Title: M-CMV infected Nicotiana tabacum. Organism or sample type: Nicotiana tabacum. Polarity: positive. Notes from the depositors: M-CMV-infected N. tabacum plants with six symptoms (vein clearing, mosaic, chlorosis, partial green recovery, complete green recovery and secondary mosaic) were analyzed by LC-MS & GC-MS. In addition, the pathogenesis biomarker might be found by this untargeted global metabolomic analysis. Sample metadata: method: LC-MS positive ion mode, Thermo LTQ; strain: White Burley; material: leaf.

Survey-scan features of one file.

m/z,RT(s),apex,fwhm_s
718.1,217,2.1e4,4
403.9,217,1.8e4,3
409.3,217,1.7e4,3
604.0,217,1.6e4,2
400.5,217,1.4e4,4
625.2,217,1.3e4,2
614.6,217,1.2e4,2
134.2,218,6.7e4,3
357.1,218,5.1e4,2
137.1,218,3.1e4,7
357.6,218,6.7e4,4
722.5,218,3.9e4,2
285.3,218,3.9e4,2
297.0,218,2.4e4,2
380.1,218,2.3e4,1
140.1,218,2.0e4,3
329.2,218,1.8e4,6
261.4,218,1.6e4,3
536.2,218,1.6e4,5
864.5,218,1.6e4,2
696.5,218,1.6e4,2
365.2,218,1.3e4,4
716.4,218,2.8e4,2
714.5,218,2.1e4,2
329.6,218,1.6e4,3
225.1,219,4.7e4,2
272.2,219,2.2e4,6
160.2,219,1.9e4,2
686.3,219,1.8e4,3
711.4,219,1.8e4,6
343.3,219,2.1e4,3
299.3,220,3.6e4,2
300.3,220,2.5e4,3
327.4,220,2.5e4,3
175.1,220,2.1e4,3
414.5,220,1.4e4,3
526.3,220,1.3e4,3
344.2,220,1.2e4,4
750.2,220,6.4e4,2
138.1,220,1.6e4,13
